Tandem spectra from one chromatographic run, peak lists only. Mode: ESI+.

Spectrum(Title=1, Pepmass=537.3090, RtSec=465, mz=[61.924,173.080,184.887,224.884,231.090,281.283,282.282,283.276,293.104,309.205,329.081,337.095,337.808,363.839,375.406,381.660,398.221,410.931,442.007,468.047,468.788,475.335,497.277,497.368,498.268,534.380,535.332,537.310], intensity=[3,3,3,3,3,3,7,3,3,2,5,2,3,3,3,2,3,3,3,3,5,3,3,2,3,3,3,100])

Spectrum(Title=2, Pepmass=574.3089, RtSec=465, mz=[100.025,116.018,117.070,118.026,147.118,163.144,182.095,203.104,235.055,241.207,242.985,243.146,253.102,259.174,263.097,299.049,305.068,345.152,347.180,348.158,361.132,445.199,487.214,519.257,537.304,543.278,570.366,571.354], intensity=[21,100,18,18,16,16,15,15,14,14,22,14,16,20,16,16,24,15,17,16,17,38,22,16,40,18,14,16])

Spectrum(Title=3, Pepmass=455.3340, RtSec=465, mz=[93.068,148.036,161.126,165.094,173.080,175.137,184.885,190.011,197.124,199.113,213.150,217.012,217.150,228.925,234.137,240.944,278.193,289.100,368.906,390.993,391.367,392.032,397.292,403.249,413.072,425.325,435.188,455.335], intensity=[22,20,25,24,20,25,32,22,22,27,33,22,20,20,23,20,19,20,20,25,20,20,20,28,22,26,22,100])

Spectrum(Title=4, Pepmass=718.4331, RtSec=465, mz=[117.093,172.079,203.081,219.140,221.157,226.955,229.104,243.136,244.171,246.156,260.143,261.143,277.185,284.067,292.137,302.865,456.187,494.650,497.280,498.284,516.293,544.764,551.333,570.613,714.459,715.407,716.520,716.663], intensity=[19,26,22,22,23,21,21,19,20,22,100,47,25,19,24,19,33,23,52,34,20,21,21,22,21,22,21,26])

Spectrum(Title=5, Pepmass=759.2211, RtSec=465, mz=[96.885,111.074,137.111,147.063,149.046,167.057,173.127,221.083,225.058,226.948,228.817,239.094,281.051,285.007,293.806,299.064,300.076,313.200,341.021,344.964,360.033,361.027,363.000,404.033,429.093,525.349,757.479,757.518], intensity=[23,25,27,34,31,55,24,36,36,24,23,32,58,45,23,100,23,26,28,26,45,37,25,24,27,29,28,24])

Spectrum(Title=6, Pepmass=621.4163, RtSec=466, mz=[117.093,136.062,200.960,203.028,213.031,227.987,233.194,242.975,260.177,273.101,283.276,284.814,287.157,289.815,309.933,340.359,385.241,435.275,553.270,574.361,589.881,600.925,601.486,602.462,618.460,619.355,619.895,621.419], intensity=[13,17,12,16,13,16,14,12,13,16,13,14,12,12,12,17,19,12,13,12,12,11,13,12,22,14,15,100])

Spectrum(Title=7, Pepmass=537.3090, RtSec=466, mz=[97.097,119.081,129.986,135.116,138.087,150.124,156.078,191.184,198.224,225.045,244.223,262.857,263.061,265.793,281.289,282.283,283.276,299.307,300.307,312.341,329.099,330.088,401.652,427.302,521.889,526.596,535.443,537.309], intensity=[5,5,6,5,5,6,7,5,6,5,5,5,6,5,6,11,5,5,5,5,6,5,5,5,5,5,5,100])

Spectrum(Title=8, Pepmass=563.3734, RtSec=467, mz=[107.074,125.135,130.957,151.145,226.945,268.043,268.907,282.285,310.834,312.929,322.365,326.847,329.089,339.089,389.342,392.053,394.057,399.135,404.745,444.815,455.192,465.436,553.139,553.359,560.498,560.899,561.398,563.381], intensity=[20,26,20,26,22,26,21,18,28,17,16,16,19,20,23,19,19,17,18,25,26,25,24,26,18,26,36,100])

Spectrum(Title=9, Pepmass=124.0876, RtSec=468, mz=[99.995,106.068,107.074,121.088], intensity=[28,100,46,59])

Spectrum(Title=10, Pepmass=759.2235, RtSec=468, mz=[129.991,147.071,149.045,167.053,207.035,209.003,221.079,244.055,252.969,271.767,273.190,281.054,282.057,286.965,299.061,300.062,301.058,326.975,328.003,337.105,342.016,343.017,346.981,359.032,404.328,415.041,429.090,757.455], intensity=[33,35,90,30,38,30,76,31,33,34,32,59,47,32,100,57,55,34,31,33,31,33,31,74,31,53,52,31])

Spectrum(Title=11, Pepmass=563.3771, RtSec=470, mz=[136.134,139.036,142.999,162.133,168.074,184.877,189.095,204.122,216.183,226.947,256.205,271.151,310.310,352.258,382.204,393.224,397.277,429.295,442.170,449.326,482.954,488.441,524.493,556.101,561.348,561.383,561.411,563.380], intensity=[22,22,24,28,22,22,22,41,34,21,26,24,39,20,31,24,28,24,31,21,21,21,26,21,45,41,71,100])

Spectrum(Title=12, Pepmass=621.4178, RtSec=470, mz=[101.063,123.042,159.076,166.997,184.898,203.112,227.110,235.052,251.149,304.845,323.251,333.345,334.301,340.359,343.062,363.911,417.350,433.217,455.203,474.757,503.292,511.240,525.104,566.659,567.318,576.609,619.427,621.416], intensity=[13,13,12,14,18,13,12,13,12,13,13,12,12,13,13,12,12,12,12,15,13,12,13,13,14,13,20,100])

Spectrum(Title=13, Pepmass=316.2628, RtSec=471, mz=[135.119,148.118,170.789,184.079,189.117,190.167,202.126,210.185,217.123,223.096,230.154,231.156,238.134,244.169,254.075,273.075,284.110,284.200,284.241,286.345,291.177,293.861,300.232,301.241,302.240,314.240,314.296,316.264], intensity=[6,10,11,7,9,8,8,6,7,9,24,8,6,6,7,9,8,13,8,6,6,10,54,27,8,7,9,100])

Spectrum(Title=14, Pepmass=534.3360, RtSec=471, mz=[51.973,80.951,113.881,144.163,147.074,149.072,151.953,162.092,165.972,173.078,175.097,176.105,177.110,188.106,199.996,204.129,219.111,228.134,233.137,245.127,246.859,282.278,322.093,371.236,445.301,466.807,531.383,532.354], intensity=[32,28,32,33,34,29,31,73,30,60,35,100,29,42,37,29,91,30,30,48,29,99,30,29,30,30,34,30])

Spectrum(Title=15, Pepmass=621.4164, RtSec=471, mz=[99.086,101.057,133.088,147.091,159.146,201.149,232.116,234.173,306.202,313.186,339.852,340.361,399.142,405.353,417.228,511.366,511.470,537.268,579.293,605.147,612.868,618.032,618.471,619.318,619.428,619.481,619.495,621.418], intensity=[21,20,17,20,16,17,22,19,16,19,17,21,26,22,19,22,16,17,17,21,19,17,20,23,28,26,31,100])

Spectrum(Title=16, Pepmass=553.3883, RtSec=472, mz=[91.054,95.020,107.089,119.961,152.926,166.943,170.929,175.993,177.046,184.890,185.085,263.190,266.988,268.989,313.178,314.179,329.233,348.243,355.178,369.257,425.238,451.310,477.341,510.381,548.747,550.629,551.364,551.630], intensity=[22,34,25,25,26,28,26,29,24,22,24,25,25,25,100,38,24,22,23,24,23,24,24,27,24,43,43,47])

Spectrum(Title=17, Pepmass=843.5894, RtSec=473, mz=[101.071,111.069,167.798,219.185,228.215,241.157,244.150,245.148,281.089,305.200,307.084,513.470,551.338,569.223,620.375,664.469,691.965,714.417,715.424,730.475,755.497,756.501,757.517,758.497,772.505,781.737,812.562,843.582], intensity=[21,20,20,20,20,25,21,20,21,24,20,18,30,22,20,20,22,19,22,25,100,63,61,25,23,20,22,52])

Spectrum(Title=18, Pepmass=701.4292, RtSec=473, mz=[173.143,184.123,187.067,206.082,246.946,251.767,257.072,283.118,293.097,313.168,342.016,350.739,357.184,360.029,409.258,494.371,513.249,582.368,589.299,590.313,645.373,646.377,647.400,671.364,698.961,699.450,699.496,699.615], intensity=[52,47,45,45,50,57,50,50,42,50,48,61,42,45,50,43,42,49,49,86,100,43,59,54,55,46,61,63])

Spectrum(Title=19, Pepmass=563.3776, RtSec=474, mz=[52.984,111.120,158.966,163.828,185.898,225.030,231.101,243.884,261.260,264.849,284.093,284.187,284.818,292.195,309.824,310.325,335.992,363.178,429.270,443.363,448.263,463.382,559.495,561.228,561.350,561.383,561.469,563.371], intensity=[26,39,28,31,22,27,22,19,22,27,22,19,21,19,30,21,20,25,30,23,19,29,23,19,41,42,25,100])

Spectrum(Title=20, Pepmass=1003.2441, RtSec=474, mz=[164.974,223.058,227.038,239.106,266.959,267.001,284.046,285.010,299.057,300.058,339.331,339.672,340.997,343.021,357.063,360.036,361.019,432.261,434.187,446.121,515.294,579.912,644.161,678.917,988.650,1001.691,1001.731,1003.247], intensity=[29,21,25,21,19,33,21,21,25,26,19,22,19,21,23,27,20,19,19,22,23,21,19,20,20,21,23,100])

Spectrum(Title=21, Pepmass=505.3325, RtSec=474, mz=[119.083,122.106,145.104,237.113,245.195,256.154,280.059,313.235,315.105,326.246,366.070,384.179,421.185,447.282,456.246,463.300,466.341,468.257,485.485,486.230,488.331,489.220,490.357,502.373,503.386,503.427,503.806,505.332], intensity=[23,35,31,27,25,29,32,23,30,25,29,31,23,24,28,21,29,21,29,24,22,25,25,21,25,34,28,100])

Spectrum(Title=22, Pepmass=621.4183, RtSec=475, mz=[87.070,133.088,138.986,149.135,163.115,197.980,199.096,203.104,273.246,311.299,312.299,326.207,331.215,340.359,346.214,358.368,367.302,453.368,462.277,504.083,505.290,538.386,618.431,618.473,619.393,619.575,619.899,621.414], intensity=[17,20,17,16,17,21,19,21,17,17,19,16,19,29,17,19,19,20,18,20,21,18,38,26,19,20,19,100])

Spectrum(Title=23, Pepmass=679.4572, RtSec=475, mz=[108.088,133.086,138.940,184.890,236.112,238.909,239.078,284.805,284.906,326.926,366.981,384.134,395.204,428.747,439.203,440.216,443.368,487.298,495.266,511.238,511.272,538.386,542.360,551.332,553.331,677.399,677.445,679.457], intensity=[48,38,33,34,33,36,33,40,35,44,38,48,39,36,36,84,40,35,97,33,46,34,37,44,33,35,56,100])

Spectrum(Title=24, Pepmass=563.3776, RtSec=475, mz=[140.082,143.042,159.114,162.090,179.142,194.082,236.109,246.096,247.134,249.115,272.874,275.115,281.289,292.089,311.322,334.156,389.248,400.245,401.233,404.052,421.234,464.402,525.564,560.379,560.809,561.281,561.394,563.381], intensity=[22,25,18,16,17,21,15,17,20,15,22,15,15,21,17,20,17,17,20,18,19,22,21,22,23,16,54,100])

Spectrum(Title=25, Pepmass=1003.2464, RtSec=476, mz=[207.026,226.037,259.109,265.971,281.059,283.058,338.340,339.349,340.369,351.213,356.105,373.088,409.197,429.048,429.073,431.087,432.058,436.193,495.263,527.903,544.522,550.343,563.447,583.878,751.469,753.112,932.262,1003.240], intensity=[28,30,30,37,34,34,34,60,30,29,34,32,33,45,37,28,29,28,28,41,29,33,34,36,28,32,30,100])

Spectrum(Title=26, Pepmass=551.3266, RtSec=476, mz=[115.962,117.961,123.120,149.094,150.927,219.166,260.832,265.102,268.001,285.810,288.157,289.107,298.346,380.257,393.915,433.934,498.335,500.523,503.493,506.499,508.301,508.383,513.348,527.889,540.836,546.200,548.859,551.332], intensity=[22,22,20,21,22,19,20,22,20,20,20,24,47,20,19,21,20,20,21,20,21,21,21,22,24,25,31,100])

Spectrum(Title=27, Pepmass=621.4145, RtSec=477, mz=[136.113,149.133,211.190,250.185,273.124,297.073,317.282,335.868,340.338,349.879,353.829,370.252,393.291,410.124,445.285,473.258,511.375,527.359,536.213,549.806,560.441,589.701,597.903,598.385,618.458,619.390,619.914,621.419], intensity=[13,16,12,15,11,12,13,15,17,14,12,12,12,13,12,18,12,13,12,12,18,17,16,14,12,23,20,100])

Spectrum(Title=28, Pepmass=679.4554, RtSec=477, mz=[146.932,149.133,179.062,184.885,262.890,265.955,292.239,361.413,363.159,371.164,383.224,417.244,443.342,466.300,495.261,496.245,496.289,515.443,551.344,621.288,623.438,655.062,660.662,676.404,676.469,677.449,677.559,679.465], intensity=[14,14,13,12,14,18,12,15,12,12,14,12,12,17,20,12,16,15,19,14,12,14,15,12,22,20,20,100])

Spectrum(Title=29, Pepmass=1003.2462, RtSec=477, mz=[149.057,189.019,193.010,207.006,207.117,223.066,225.054,226.957,285.016,290.337,301.049,316.268,343.003,343.999,356.072,357.080,359.022,418.970,450.326,510.885,516.202,545.381,573.350,644.868,693.369,755.386,946.595,1003.243], intensity=[37,28,27,24,24,51,28,23,32,23,26,31,24,24,34,30,42,23,27,24,23,27,23,23,23,25,23,100])

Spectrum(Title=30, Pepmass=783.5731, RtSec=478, mz=[122.101,189.016,301.141,393.297,394.299,395.301,413.264,414.269,415.274], intensity=[2,4,8,100,28,5,51,15,5])

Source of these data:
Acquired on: maXis
Run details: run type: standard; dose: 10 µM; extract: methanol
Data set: NIH Pharmacologically Active Library
